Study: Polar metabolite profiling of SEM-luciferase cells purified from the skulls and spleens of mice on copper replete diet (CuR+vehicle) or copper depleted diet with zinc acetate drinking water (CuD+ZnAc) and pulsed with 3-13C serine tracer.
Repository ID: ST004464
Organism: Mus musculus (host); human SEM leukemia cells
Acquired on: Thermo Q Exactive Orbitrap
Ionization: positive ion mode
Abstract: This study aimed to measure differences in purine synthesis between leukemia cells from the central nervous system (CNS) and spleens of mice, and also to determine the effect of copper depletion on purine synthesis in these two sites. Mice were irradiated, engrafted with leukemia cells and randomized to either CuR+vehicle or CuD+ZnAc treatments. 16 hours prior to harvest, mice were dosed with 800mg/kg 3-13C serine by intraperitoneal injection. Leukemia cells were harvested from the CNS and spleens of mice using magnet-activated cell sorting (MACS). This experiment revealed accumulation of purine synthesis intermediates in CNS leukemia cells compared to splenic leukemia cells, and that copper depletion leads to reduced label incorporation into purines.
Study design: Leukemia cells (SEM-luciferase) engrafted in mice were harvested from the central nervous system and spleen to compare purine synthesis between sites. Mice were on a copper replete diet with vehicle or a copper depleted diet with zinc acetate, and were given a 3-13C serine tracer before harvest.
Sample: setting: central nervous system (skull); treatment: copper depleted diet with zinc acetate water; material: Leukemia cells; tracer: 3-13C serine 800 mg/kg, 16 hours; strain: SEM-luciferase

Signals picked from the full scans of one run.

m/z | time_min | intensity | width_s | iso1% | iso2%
186.075 | 3.30 | 3.5e5 | 50 | - | -
326.994 | 3.30 | 1.7e5 | 25 | - | -
445.701 | 3.30 | 1.6e5 | 16 | - | -
556.408 | 3.30 | 1.2e5 | 14 | - | -
447.915 | 3.30 | 1.2e5 | 9 | - | -
284.321 | 3.32 | 7.2e5 | 42 | - | -
131.033 | 3.32 | 5.3e5 | 11 | - | -
280.153 | 3.32 | 2.4e5 | 106 | - | -
389.238 | 3.32 | 1.8e5 | 10 | - | -
420.296 | 3.32 | 1.6e5 | 24 | - | -
366.986 | 3.34 | 3.9e5 | 28 | - | -
125.082 | 3.34 | 3.6e5 | 21 | - | -
158.117 | 3.34 | 2.3e5 | 83 | - | -
472.245 | 3.34 | 2.2e5 | 20 | - | -
235.003 | 3.34 | 2.1e5 | 7 | - | -
343.279 | 3.34 | 1.8e5 | 45 | - | -
512.383 | 3.34 | 1.6e5 | 67 | - | -
184.132 | 3.34 | 1.5e5 | 59 | - | -
231.093 | 3.34 | 1.5e5 | 13 | - | -
210.183 | 3.34 | 1.5e5 | 34 | - | -
492.954 | 3.34 | 1.4e5 | 10 | - | -
181.158 | 3.34 | 1.3e5 | 13 | - | -
90.658 | 3.34 | 1.1e5 | 10 | - | -
830.876 | 3.36 | 4.3e5 | 46 | - | -
436.907 | 3.36 | 3.0e5 | 46 | - | -
327.187 | 3.36 | 2.1e5 | 28 | - | -
254.205 | 3.36 | 1.7e5 | 48 | - | -
747.575 | 3.36 | 1.7e5 | 32 | - | -
489.331 | 3.36 | 1.6e5 | 16 | - | -
296.247 | 3.36 | 1.3e5 | 10 | - | -
98.096 | 3.36 | 1.3e5 | 34 | - | -
420.933 | 3.38 | 9.4e5 | 52 | 17 | -
413.961 | 3.38 | 5.4e5 | 8 | - | -
269.203 | 3.38 | 2.2e5 | 86 | - | -
348.049 | 3.38 | 1.8e5 | 14 | - | -
381.152 | 3.38 | 1.7e5 | 59 | - | -
433.258 | 3.38 | 1.7e5 | 9 | - | -
225.193 | 3.38 | 1.6e5 | 14 | - | -
648.224 | 3.38 | 1.5e5 | 11 | - | -
215.099 | 3.38 | 1.5e5 | 6 | - | -
222.145 | 3.38 | 1.5e5 | 17 | - | -
356.151 | 3.38 | 1.1e5 | 13 | - | -
97.076 | 3.40 | 7.0e5 | 9 | - | -
140.081 | 3.40 | 7.0e5 | 9 | - | -
154.097 | 3.40 | 5.6e5 | 9 | - | -
198.086 | 3.40 | 3.0e5 | 47 | - | -
449.955 | 3.40 | 2.6e5 | 7 | - | -
155.106 | 3.40 | 2.5e5 | 45 | - | -
109.101 | 3.40 | 2.0e5 | 45 | - | -
190.107 | 3.40 | 1.6e5 | 36 | - | -
228.227 | 3.42 | 1.4e5 | 10 | - | -
219.054 | 3.43 | 2.0e5 | 59 | - | -
173.132 | 3.43 | 1.6e5 | 17 | - | -
222.028 | 3.43 | 1.1e5 | 7 | - | -
85.076 | 3.45 | 5.2e5 | 14 | - | -
232.077 | 3.45 | 2.1e5 | 21 | - | -
337.315 | 3.45 | 1.8e5 | 45 | - | -
215.136 | 3.45 | 1.7e5 | 39 | - | -
240.191 | 3.45 | 1.5e5 | 8 | - | -
126.054 | 3.45 | 1.5e5 | 31 | - | -
682.453 | 3.45 | 1.4e5 | 7 | - | -
207.015 | 3.45 | 1.3e5 | 15 | - | -
240.147 | 3.45 | 1.3e5 | 8 | - | -
156.149 | 3.45 | 1.2e5 | 8 | - | -
272.214 | 3.45 | 1.0e5 | 8 | - | -
238.085 | 3.47 | 1.4e5 | 26 | - | -
445.901 | 3.47 | 1.4e5 | 5 | - | -
221.118 | 3.49 | 6.0e5 | 53 | - | -
402.983 | 3.49 | 1.8e5 | 41 | - | -
242.153 | 3.49 | 1.2e5 | 14 | - | -
172.060 | 3.51 | 4.7e5 | 18 | - | -
239.171 | 3.51 | 4.5e5 | 21 | - | -
267.188 | 3.51 | 2.3e5 | 139 | - | -
267.076 | 3.51 | 2.1e5 | 25 | - | -
832.553 | 3.51 | 1.5e5 | 20 | - | -
791.531 | 3.51 | 1.5e5 | 8 | - | -
537.157 | 3.51 | 1.4e5 | 44 | - | -
276.171 | 3.51 | 1.4e5 | 9 | - | -
144.101 | 3.51 | 1.3e5 | 13 | - | -
378.150 | 3.51 | 1.1e5 | 14 | - | -
174.184 | 3.51 | 1.1e5 | 9 | - | -
199.143 | 3.51 | 1.0e5 | 6 | - | -
256.294 | 3.53 | 3.8e5 | 33 | - | -
270.053 | 3.53 | 3.8e5 | 31 | - | -
184.096 | 3.53 | 2.2e5 | 41 | - | -
869.915 | 3.53 | 2.0e5 | 48 | - | -
196.096 | 3.53 | 1.5e5 | 15 | - | -
324.275 | 3.53 | 1.5e5 | 95 | - | -
792.526 | 3.53 | 1.4e5 | 13 | - | -
336.009 | 3.55 | 2.8e5 | 48 | - | -
750.511 | 3.55 | 1.6e5 | 6 | - | -
136.111 | 3.55 | 1.5e5 | 79 | - | -
123.040 | 3.55 | 1.4e5 | 67 | - | -
200.183 | 3.55 | 1.3e5 | 20 | - | -
647.368 | 3.55 | 1.2e5 | 15 | - | -
380.318 | 3.55 | 1.2e5 | 21 | - | -
302.221 | 3.55 | 1.1e5 | 10 | - | -
87.399 | 3.55 | 1.0e5 | 15 | - | -
769.560 | 3.55 | 9.9e4 | 10 | - | -
241.150 | 3.57 | 8.5e5 | 25 | - | -
307.205 | 3.57 | 7.1e5 | 28 | 30 | -
150.026 | 3.57 | 3.5e5 | 65 | - | -
157.096 | 3.57 | 2.8e5 | 25 | - | -
242.207 | 3.57 | 1.9e5 | 54 | - | -
394.267 | 3.57 | 1.9e5 | 16 | - | -
200.127 | 3.57 | 1.5e5 | 36 | - | -
131.085 | 3.57 | 1.5e5 | 20 | - | -
290.231 | 3.57 | 1.2e5 | 15 | - | -
147.080 | 3.57 | 1.1e5 | 9 | - | -
148.086 | 3.59 | 1.8e5 | 17 | - | -
489.331 | 3.59 | 1.5e5 | 33 | - | -
216.156 | 3.59 | 1.1e5 | 13 | - | -
196.125 | 3.59 | 9.3e4 | 6 | - | -
229.150 | 3.61 | 3.6e5 | 18 | - | -
285.196 | 3.61 | 1.7e5 | 61 | - | -
443.015 | 3.61 | 1.7e5 | 16 | - | -
492.955 | 3.61 | 1.5e5 | 10 | - | -
377.306 | 3.61 | 1.4e5 | 24 | - | -
774.568 | 3.61 | 1.3e5 | 17 | - | -
162.075 | 3.63 | 4.0e5 | 26 | - | -
73.076 | 3.64 | 9.3e5 | 17 | - | -
179.092 | 3.64 | 2.2e5 | 13 | - | -
502.213 | 3.64 | 1.3e5 | 39 | - | -
338.143 | 3.64 | 1.2e5 | 15 | - | -
295.215 | 3.64 | 1.2e5 | 9 | - | -
286.082 | 3.64 | 1.0e5 | 10 | - | -
791.936 | 3.66 | 9.2e5 | 8 | - | -
112.086 | 3.66 | 8.6e5 | 22 | - | -
414.006 | 3.66 | 5.5e5 | 14 | - | -
256.041 | 3.66 | 4.9e5 | 18 | - | -
97.076 | 3.66 | 4.1e5 | 21 | - | -
379.953 | 3.66 | 3.7e5 | 67 | - | -
175.097 | 3.66 | 2.6e5 | 11 | - | -
241.023 | 3.66 | 2.2e5 | 18 | - | -
163.097 | 3.66 | 2.2e5 | 15 | - | -
294.044 | 3.66 | 2.1e5 | 11 | - | -
593.996 | 3.66 | 2.1e5 | 25 | - | -
170.092 | 3.66 | 1.9e5 | 8 | - | -
138.066 | 3.66 | 1.9e5 | 15 | - | -
218.100 | 3.66 | 1.7e5 | 10 | - | -
95.060 | 3.66 | 1.3e5 | 11 | - | -
138.102 | 3.66 | 1.3e5 | 11 | - | -
156.076 | 3.68 | 1.3e5 | 7 | - | -
149.059 | 3.70 | 6.9e5 | 34 | - | -
110.071 | 3.70 | 2.8e5 | 15 | - | -
369.332 | 3.70 | 2.2e5 | 49 | - | -
150.102 | 3.70 | 1.9e5 | 18 | - | -
652.376 | 3.70 | 1.8e5 | 11 | - | -
264.071 | 3.70 | 1.7e5 | 11 | - | -
156.149 | 3.70 | 1.3e5 | 9 | - | -
91.713 | 3.70 | 1.0e5 | 26 | - | -
310.099 | 3.72 | 2.1e5 | 82 | - | -
130.086 | 3.72 | 1.2e5 | 16 | - | -
174.075 | 3.72 | 9.6e4 | 23 | - | -
166.096 | 3.74 | 1.9e5 | 17 | - | -
137.065 | 3.76 | 2.3e5 | 24 | - | -
165.017 | 3.76 | 2.0e5 | 57 | - | -
309.053 | 3.76 | 1.5e5 | 14 | - | -
228.227 | 3.76 | 1.3e5 | 24 | - | -
457.277 | 3.76 | 1.1e5 | 16 | - | -
90.658 | 3.76 | 8.6e4 | 8 | - | -
166.092 | 3.78 | 2.9e5 | 25 | - | -
271.037 | 3.78 | 1.9e5 | 22 | - | -
193.108 | 3.78 | 1.1e5 | 8 | - | -
272.214 | 3.78 | 1.0e5 | 9 | - | -
120.084 | 3.80 | 2.3e5 | 14 | - | -
120.076 | 3.80 | 2.2e5 | 7 | - | -
315.040 | 3.80 | 1.3e5 | 14 | - | -
310.298 | 3.82 | 2.9e5 | 69 | - | -
562.025 | 3.82 | 2.8e5 | 20 | - | -
396.958 | 3.82 | 2.6e5 | 74 | - | -
167.083 | 3.82 | 1.7e5 | 11 | - | -
414.211 | 3.82 | 1.6e5 | 39 | - | -
796.510 | 3.82 | 1.3e5 | 25 | - | -
516.269 | 3.82 | 1.3e5 | 9 | - | -
281.165 | 3.82 | 1.1e5 | 20 | - | -
311.210 | 3.82 | 9.3e4 | 10 | - | -
128.101 | 3.84 | 8.5e5 | 28 | - | -
334.099 | 3.84 | 6.6e5 | 21 | - | -
291.050 | 3.84 | 4.5e5 | 22 | - | -
454.108 | 3.84 | 2.9e5 | 16 | - | -
311.025 | 3.84 | 1.9e5 | 22 | - | -
207.111 | 3.84 | 1.8e5 | 31 | - | -
709.457 | 3.84 | 1.7e5 | 9 | - | -
131.085 | 3.84 | 1.5e5 | 17 | - | -
328.991 | 3.84 | 1.4e5 | 13 | - | -
772.589 | 3.84 | 1.2e5 | 37 | - | -
87.399 | 3.84 | 8.5e4 | 10 | - | -
150.127 | 3.86 | 1.7e5 | 59 | - | -
176.105 | 3.86 | 1.4e5 | 18 | - | -
289.029 | 3.86 | 1.3e5 | 8 | - | -
158.164 | 3.86 | 1.2e5 | 25 | - | -
200.183 | 3.86 | 1.2e5 | 23 | - | -
210.183 | 3.86 | 1.1e5 | 10 | - | -
380.945 | 3.87 | 1.9e5 | 85 | - | -
171.102 | 3.87 | 1.6e5 | 13 | - | -
173.132 | 3.87 | 1.4e5 | 43 | - | -
199.116 | 3.87 | 1.4e5 | 25 | - | -
139.050 | 3.87 | 1.1e5 | 10 | - | -
103.054 | 3.89 | 8.8e5 | 28 | 10 | -
